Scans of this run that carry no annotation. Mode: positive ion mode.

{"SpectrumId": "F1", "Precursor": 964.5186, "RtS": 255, "masses": [473.2453, 376.1918, 667.3539, 861.4568, 570.2999, 474.2496, 279.1375, 323.1755, 862.4615, 668.3556, 195.1161, 571.3015, 377.1949, 302.1532, 702.3671, 126.0571, 503.7858, 264.1745, 167.1218, 458.2474, 70.0663, 430.2477, 448.7430, 764.4086, 710.3828, 504.2826, 475.2540, 456.2291], "heights": [1.000, 0.854, 0.565, 0.485, 0.458, 0.364, 0.363, 0.362, 0.263, 0.247, 0.228, 0.185, 0.183, 0.169, 0.153, 0.147, 0.143, 0.122, 0.115, 0.113, 0.111, 0.107, 0.091, 0.090, 0.090, 0.089, 0.087, 0.086]}

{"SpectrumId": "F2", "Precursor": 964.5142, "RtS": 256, "masses": [376.1920, 473.2443, 667.3521, 474.2494, 861.4589, 570.2951, 195.1166, 279.1373, 323.1782, 862.4626, 377.1980, 302.1526, 668.3491, 448.7395, 126.0573, 571.3017, 458.2421, 702.3747, 504.2887, 475.2507, 503.7833, 400.2174, 70.0661, 456.2328, 764.4036, 331.1812, 217.1397, 561.7983], "heights": [1.000, 0.863, 0.552, 0.428, 0.385, 0.309, 0.295, 0.277, 0.265, 0.252, 0.228, 0.210, 0.207, 0.192, 0.181, 0.171, 0.169, 0.143, 0.138, 0.137, 0.134, 0.133, 0.129, 0.127, 0.126, 0.122, 0.120, 0.114]}

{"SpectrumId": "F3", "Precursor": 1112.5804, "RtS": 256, "masses": [1112.5828, 861.4581, 473.2474, 667.3541, 570.3000, 376.1917, 862.4644, 279.1380, 474.2439, 668.3564, 571.2986, 714.3806, 377.1913, 953.9892, 825.4316, 70.0681, 1024.5380, 669.3554, 863.4604, 361.2310, 268.1471, 126.0566, 764.4036, 264.1763, 875.4833, 195.1176, 825.7659, 323.1738], "heights": [1.000, 0.290, 0.223, 0.199, 0.182, 0.162, 0.112, 0.065, 0.063, 0.053, 0.041, 0.040, 0.039, 0.036, 0.035, 0.034, 0.034, 0.034, 0.032, 0.031, 0.029, 0.029, 0.029, 0.029, 0.026, 0.025, 0.025, 0.025]}

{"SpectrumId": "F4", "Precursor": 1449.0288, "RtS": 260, "masses": [729.3997, 730.4027, 535.2933, 632.3457, 438.2396, 614.3354, 536.2958, 876.4703, 731.4059, 633.3495, 1259.3483, 1259.0114, 877.4743, 1259.6836, 439.2430, 615.3384, 420.2282, 341.1863, 1444.7838, 226.1221, 1258.6772, 1260.0155, 517.2826, 264.1741, 1445.1179, 1449.0299, 1444.4532, 195.1146], "heights": [1.000, 0.420, 0.387, 0.271, 0.229, 0.147, 0.121, 0.116, 0.098, 0.096, 0.086, 0.072, 0.061, 0.061, 0.053, 0.050, 0.048, 0.047, 0.042, 0.040, 0.039, 0.039, 0.036, 0.034, 0.033, 0.032, 0.029, 0.027]}

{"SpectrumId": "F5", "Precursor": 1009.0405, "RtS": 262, "masses": [279.1377, 302.1534, 940.5189, 850.4529, 195.1157, 941.0214, 280.1403, 941.5254, 126.0574, 851.4604, 662.8718, 843.4635, 575.3043, 155.0837, 982.5400, 983.0283, 662.3702, 456.2300, 70.0664, 843.9736, 702.3650, 474.2650, 217.1357, 544.2834, 983.5347, 323.1761, 331.1781, 934.5121], "heights": [1.000, 0.208, 0.196, 0.194, 0.182, 0.170, 0.154, 0.141, 0.120, 0.120, 0.119, 0.119, 0.114, 0.114, 0.110, 0.099, 0.098, 0.096, 0.091, 0.090, 0.089, 0.089, 0.087, 0.081, 0.079, 0.071, 0.069, 0.066]}

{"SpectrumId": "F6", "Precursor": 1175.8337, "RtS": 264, "masses": [548.2375, 729.3974, 310.2168, 211.1472, 438.2375, 455.1829, 433.2082, 535.2925, 1034.0024, 1044.4934, 1044.9879, 730.4000, 808.3925, 183.1514, 632.3391, 175.1217, 798.3217, 699.2551, 1033.4956, 304.1644, 661.3243, 889.8823, 614.3344, 822.3506, 245.0808, 890.3847, 549.2393, 1034.4984], "heights": [1.000, 0.943, 0.598, 0.585, 0.490, 0.487, 0.463, 0.451, 0.451, 0.433, 0.423, 0.423, 0.420, 0.396, 0.382, 0.375, 0.366, 0.365, 0.352, 0.346, 0.333, 0.315, 0.304, 0.296, 0.278, 0.247, 0.240, 0.240]}

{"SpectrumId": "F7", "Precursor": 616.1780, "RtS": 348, "masses": [616.1772, 557.1646, 558.1675, 540.0101, 558.0214, 614.1869, 477.9793, 391.9803, 351.9590, 289.9458, 413.9812, 437.1982, 331.9591, 393.9784, 475.9881, 311.9506], "heights": [1.000, 0.355, 0.183, 0.169, 0.087, 0.084, 0.061, 0.057, 0.056, 0.055, 0.051, 0.046, 0.045, 0.040, 0.040, 0.039]}

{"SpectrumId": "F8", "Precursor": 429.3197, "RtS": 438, "masses": [429.3202, 311.2977, 427.2172], "heights": [1.000, 0.164, 0.028]}

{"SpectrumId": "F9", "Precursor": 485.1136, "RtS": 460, "masses": [485.1139, 465.2374, 483.2484, 64.9769], "heights": [1.000, 0.130, 0.058, 0.046]}

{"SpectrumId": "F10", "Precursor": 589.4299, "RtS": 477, "masses": [589.4318, 325.2138, 575.5246, 576.5319, 558.0221, 184.0739], "heights": [1.000, 0.104, 0.086, 0.075, 0.059, 0.054]}

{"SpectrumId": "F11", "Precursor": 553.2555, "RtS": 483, "masses": [553.2568, 550.6317, 551.6273, 419.1819, 80.9488, 420.1985], "heights": [1.000, 0.336, 0.244, 0.078, 0.071, 0.045]}

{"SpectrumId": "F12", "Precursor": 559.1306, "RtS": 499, "masses": [559.1311, 357.0682, 266.9978, 223.0660, 557.4193, 283.0583, 225.0430, 301.0611, 356.0778, 224.0621], "heights": [1.000, 0.024, 0.018, 0.018, 0.016, 0.014, 0.013, 0.012, 0.012, 0.011]}

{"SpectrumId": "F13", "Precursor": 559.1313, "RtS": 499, "masses": [559.1314, 357.0703, 225.0578, 358.0710, 226.0462, 223.0667, 287.0056, 301.0569], "heights": [1.000, 0.026, 0.023, 0.020, 0.020, 0.019, 0.018, 0.017]}

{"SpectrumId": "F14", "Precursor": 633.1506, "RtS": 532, "masses": [633.1493, 357.0688, 355.0710, 356.0710, 223.0651, 373.0984, 301.0602, 225.0552, 285.0125, 283.0495, 299.0700, 343.0176, 224.0653, 287.0072, 227.0424, 358.0692, 281.0534, 267.0017, 286.0108, 268.9969, 149.0450, 359.0266, 300.0598, 361.0274, 360.0278, 372.0995, 374.1091, 431.0884], "heights": [1.000, 0.066, 0.040, 0.038, 0.032, 0.023, 0.021, 0.018, 0.018, 0.018, 0.016, 0.014, 0.013, 0.013, 0.012, 0.012, 0.012, 0.011, 0.011, 0.011, 0.011, 0.010, 0.009, 0.009, 0.008, 0.008, 0.008, 0.007]}

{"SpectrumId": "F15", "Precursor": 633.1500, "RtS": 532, "masses": [633.1504, 223.0643, 357.0693, 356.0712, 301.0573, 224.0663, 299.0638, 287.0109, 285.0127, 355.0683, 361.0308, 360.0278, 300.0636, 358.0682, 359.0309, 225.0510, 286.0134, 227.0416, 371.1027, 283.0397, 373.1021, 269.0006, 167.0536, 73.0468, 343.0151, 346.7922, 341.0176, 631.4789], "heights": [1.000, 0.060, 0.057, 0.038, 0.034, 0.031, 0.027, 0.026, 0.024, 0.023, 0.021, 0.019, 0.017, 0.017, 0.015, 0.015, 0.014, 0.012, 0.012, 0.011, 0.011, 0.010, 0.010, 0.009, 0.009, 0.009, 0.009, 0.009]}

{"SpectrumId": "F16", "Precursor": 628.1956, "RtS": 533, "masses": [355.0716, 285.0103, 299.0634, 225.0450, 356.0717, 223.0638, 281.0534, 359.0316, 371.1058, 357.0716, 300.0623, 266.9976, 360.0309, 301.0586, 287.0122, 341.0191, 224.0611, 297.0830, 429.0810, 207.0357, 286.0113, 283.0432, 226.0422, 342.0159, 73.0463, 165.0738, 373.0835, 358.0696], "heights": [1.000, 0.453, 0.356, 0.294, 0.273, 0.265, 0.218, 0.191, 0.171, 0.157, 0.152, 0.149, 0.119, 0.118, 0.116, 0.115, 0.106, 0.088, 0.088, 0.085, 0.083, 0.080, 0.078, 0.071, 0.070, 0.052, 0.051, 0.050]}

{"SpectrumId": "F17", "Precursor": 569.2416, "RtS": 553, "masses": [164.9212, 142.9387, 166.9199, 296.2049, 554.5180], "heights": [1.000, 0.096, 0.033, 0.022, 0.021]}

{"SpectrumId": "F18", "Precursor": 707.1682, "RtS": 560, "masses": [707.1682, 357.0711, 356.0719, 355.0706, 223.0633, 301.0621, 225.0604, 300.0645, 341.0205, 184.0727, 299.0684, 361.0286, 371.0967, 286.0126, 360.0338, 431.0872, 283.0442, 164.9208, 373.1013, 298.0842, 362.0270, 343.0198, 358.0730, 342.0185, 285.0122, 287.0117, 282.0570, 359.0338], "heights": [1.000, 0.054, 0.053, 0.051, 0.042, 0.018, 0.018, 0.016, 0.016, 0.015, 0.014, 0.014, 0.013, 0.013, 0.012, 0.012, 0.012, 0.012, 0.011, 0.011, 0.011, 0.010, 0.010, 0.010, 0.009, 0.009, 0.009, 0.008]}

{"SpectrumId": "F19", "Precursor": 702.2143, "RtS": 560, "masses": [355.0708, 359.0296, 356.0697, 223.0644, 299.0633, 341.0185, 285.0118, 371.0988, 281.0525, 357.0689, 429.0906, 225.0443, 149.0455, 267.0005, 360.0305, 300.0648, 167.0547, 73.0463, 373.1036, 297.0844, 224.0659, 207.0325, 361.0269, 358.0715, 342.0198, 430.0946, 301.0619, 282.0507], "heights": [1.000, 0.442, 0.373, 0.363, 0.334, 0.276, 0.265, 0.226, 0.194, 0.174, 0.171, 0.129, 0.108, 0.098, 0.092, 0.086, 0.085, 0.079, 0.076, 0.071, 0.070, 0.068, 0.067, 0.065, 0.056, 0.056, 0.053, 0.052]}

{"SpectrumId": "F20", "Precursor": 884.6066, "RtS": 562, "masses": [884.6067, 305.9811, 184.0743], "heights": [1.000, 0.016, 0.008]}

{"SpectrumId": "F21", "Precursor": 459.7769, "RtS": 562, "masses": [264.2696, 339.2093, 265.2719, 97.0297, 252.2692, 457.3460, 282.2805, 200.9710, 176.9693, 236.9979, 279.0038, 381.0366, 216.0487, 218.9818, 226.0443, 183.0681, 145.9547, 336.1921], "heights": [1.000, 0.288, 0.277, 0.202, 0.139, 0.123, 0.108, 0.092, 0.088, 0.086, 0.075, 0.073, 0.067, 0.065, 0.061, 0.059, 0.055, 0.054]}

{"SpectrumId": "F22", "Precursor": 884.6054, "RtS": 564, "masses": [884.6063, 305.9821, 882.4971, 184.0746, 283.0196, 306.9840, 539.5220, 538.5225, 605.5479, 606.5569, 322.0076, 284.2920, 882.7393], "heights": [1.000, 0.151, 0.079, 0.055, 0.036, 0.031, 0.027, 0.025, 0.018, 0.014, 0.014, 0.014, 0.012]}

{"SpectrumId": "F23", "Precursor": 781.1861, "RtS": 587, "masses": [781.1868, 184.0742, 357.0698, 355.0699, 356.0695, 146.9840, 223.0640, 599.5049, 723.4910, 299.0649, 281.0492, 285.0115, 431.0856, 301.0600, 371.1010, 358.0688, 300.0592, 577.5210, 429.0905, 360.0286, 430.0863, 361.0302, 600.5140, 359.0276, 224.0659, 343.0176, 267.0026, 373.0912], "heights": [1.000, 0.172, 0.070, 0.068, 0.060, 0.057, 0.042, 0.041, 0.037, 0.033, 0.026, 0.025, 0.024, 0.021, 0.020, 0.019, 0.019, 0.017, 0.017, 0.016, 0.016, 0.016, 0.016, 0.014, 0.014, 0.014, 0.013, 0.013]}

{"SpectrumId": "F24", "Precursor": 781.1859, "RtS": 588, "masses": [781.1845, 184.0745, 146.9822, 723.4959, 356.0731, 599.5000, 300.0612, 355.0710, 357.0670, 724.4921, 284.8145, 600.5005, 577.5201, 299.0641, 363.2935, 373.1014, 86.0966, 285.0110, 361.0259, 371.1006, 341.0237, 578.5165, 337.2715, 287.0135, 224.0664, 358.0643, 342.7740, 402.7260], "heights": [1.000, 0.708, 0.216, 0.107, 0.103, 0.078, 0.058, 0.056, 0.055, 0.049, 0.043, 0.042, 0.041, 0.039, 0.033, 0.032, 0.032, 0.031, 0.030, 0.026, 0.025, 0.024, 0.024, 0.024, 0.023, 0.023, 0.022, 0.022]}

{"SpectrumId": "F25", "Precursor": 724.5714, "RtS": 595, "masses": [724.5687, 184.0752, 685.4375, 686.4343, 495.2952, 603.5378, 605.5571], "heights": [1.000, 0.039, 0.037, 0.020, 0.018, 0.015, 0.015]}

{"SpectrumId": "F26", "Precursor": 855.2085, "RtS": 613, "masses": [855.2059, 355.0717, 357.0688, 356.0725, 299.0627, 361.0283, 359.0280, 360.0273, 371.1058, 372.1010, 223.0680, 431.0901, 373.1012, 285.0130, 429.0902, 341.0195, 224.0673, 266.9986, 297.0829, 149.0453, 301.0630, 358.0703, 281.0536, 342.0216, 225.0634, 432.0911, 282.0502, 430.0889], "heights": [1.000, 0.253, 0.167, 0.154, 0.086, 0.061, 0.059, 0.059, 0.055, 0.054, 0.053, 0.050, 0.049, 0.044, 0.040, 0.038, 0.037, 0.037, 0.033, 0.032, 0.032, 0.030, 0.030, 0.029, 0.028, 0.027, 0.027, 0.023]}

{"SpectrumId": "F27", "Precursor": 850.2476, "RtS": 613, "masses": [355.0713, 429.0905, 359.0321, 356.0741, 371.1037, 299.0623, 223.0658, 430.0855, 285.0113, 341.0191, 281.0515, 372.1023, 360.0266, 357.0626, 225.0443, 297.0832, 300.0655, 445.1181, 415.0391, 361.0278, 167.0525, 266.9988, 431.0922, 149.0436, 373.0976, 282.0618, 224.0670, 184.0771], "heights": [1.000, 0.371, 0.360, 0.331, 0.309, 0.242, 0.227, 0.162, 0.156, 0.151, 0.146, 0.145, 0.128, 0.125, 0.116, 0.096, 0.094, 0.088, 0.086, 0.086, 0.079, 0.077, 0.075, 0.070, 0.065, 0.060, 0.059, 0.050]}

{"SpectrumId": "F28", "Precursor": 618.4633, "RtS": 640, "masses": [540.0084, 560.5016, 477.9899, 558.0225, 455.9905, 415.9740, 561.5064, 475.9962, 615.5642, 393.9713, 80.9484, 541.0085, 413.9753, 331.9549, 290.9270, 457.9879, 616.5868, 351.9637, 395.9660, 478.9888, 269.9383, 352.9570, 248.9835, 292.9200, 90.9766, 216.9252, 256.8245, 267.9425], "heights": [1.000, 0.468, 0.416, 0.287, 0.250, 0.228, 0.220, 0.215, 0.204, 0.179, 0.172, 0.151, 0.143, 0.134, 0.121, 0.104, 0.101, 0.079, 0.070, 0.070, 0.066, 0.066, 0.060, 0.058, 0.056, 0.054, 0.052, 0.048]}

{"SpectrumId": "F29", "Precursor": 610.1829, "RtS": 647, "masses": [355.0710, 221.0857, 285.0109, 356.0712, 299.0629, 239.0957, 281.0530, 266.9996, 149.0460, 357.0693, 300.0615, 73.0469, 415.0344, 147.0664, 400.9838, 286.0084, 240.0938, 344.9799, 283.2669, 283.0514, 301.0614, 282.0543, 418.9949, 326.9655, 373.0796, 267.9985, 167.0548, 358.0634], "heights": [1.000, 0.337, 0.320, 0.293, 0.269, 0.235, 0.199, 0.164, 0.150, 0.137, 0.103, 0.096, 0.086, 0.080, 0.062, 0.057, 0.057, 0.056, 0.054, 0.053, 0.052, 0.051, 0.050, 0.047, 0.047, 0.047, 0.047, 0.045]}

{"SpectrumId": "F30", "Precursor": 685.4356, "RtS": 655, "masses": [685.4353], "heights": [1.000]}

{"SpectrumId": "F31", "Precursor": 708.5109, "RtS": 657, "masses": [551.3278, 495.2664, 607.3887, 663.4546, 664.4549, 608.3928, 552.3315, 496.2696, 665.4552, 439.2000, 609.3975, 708.5161, 553.3331, 706.1331, 497.2681, 440.2115, 495.1882, 577.4405], "heights": [1.000, 0.882, 0.814, 0.718, 0.473, 0.448, 0.407, 0.346, 0.134, 0.100, 0.096, 0.060, 0.054, 0.035, 0.033, 0.028, 0.028, 0.028]}

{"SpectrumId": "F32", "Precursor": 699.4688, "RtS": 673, "masses": [641.5131, 642.5173, 80.9486, 82.9446, 123.0451, 206.8934, 616.5026, 697.6069, 643.5272, 226.9542], "heights": [1.000, 0.438, 0.282, 0.140, 0.072, 0.069, 0.051, 0.051, 0.050, 0.047]}

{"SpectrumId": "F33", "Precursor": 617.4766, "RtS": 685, "masses": [559.5189, 560.5203, 540.0049, 477.9929, 615.5718, 561.5179, 558.0179, 393.9854, 181.0829, 475.9926, 353.1566, 331.9501, 614.5761, 455.9887], "heights": [1.000, 0.502, 0.147, 0.075, 0.071, 0.061, 0.051, 0.046, 0.043, 0.040, 0.036, 0.034, 0.034, 0.032]}

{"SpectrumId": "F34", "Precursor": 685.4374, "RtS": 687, "masses": [685.4386, 559.5163, 682.5748, 683.6360, 195.0988], "heights": [1.000, 0.211, 0.115, 0.079, 0.052]}

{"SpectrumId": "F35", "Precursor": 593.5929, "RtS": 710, "masses": [310.3117, 327.3379, 309.3294, 311.3154, 90.9768, 593.5922, 328.3424, 312.3183, 209.0791, 197.0796, 591.3055, 195.0993, 337.3543, 226.9509], "heights": [1.000, 0.360, 0.228, 0.174, 0.064, 0.062, 0.058, 0.046, 0.040, 0.034, 0.034, 0.032, 0.032, 0.031]}

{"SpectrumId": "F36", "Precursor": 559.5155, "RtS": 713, "masses": [559.5167, 158.9668, 90.9757, 162.0525, 107.9667], "heights": [1.000, 0.046, 0.029, 0.028, 0.027]}

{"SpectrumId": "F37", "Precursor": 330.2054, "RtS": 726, "masses": [165.1143, 124.0874, 148.0875, 207.1253, 230.1409, 166.1003, 166.1137, 83.0611, 125.0710, 189.1151, 91.0531, 240.2701, 125.0890, 258.8668, 231.1243, 226.0697, 314.0838, 149.0728, 312.3337], "heights": [1.000, 0.591, 0.275, 0.211, 0.139, 0.134, 0.134, 0.056, 0.051, 0.050, 0.045, 0.044, 0.042, 0.038, 0.037, 0.033, 0.030, 0.028, 0.027]}

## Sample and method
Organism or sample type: Homo sapiens
Instrument: maXis
Study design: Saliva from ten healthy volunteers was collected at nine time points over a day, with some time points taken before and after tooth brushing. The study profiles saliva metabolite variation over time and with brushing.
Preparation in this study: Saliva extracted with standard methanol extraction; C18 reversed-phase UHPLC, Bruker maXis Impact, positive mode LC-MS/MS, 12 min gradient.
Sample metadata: material: saliva; method: Vials; time: time point 5; extract: methanol
Dataset: SEED - Saliva Metabolomics
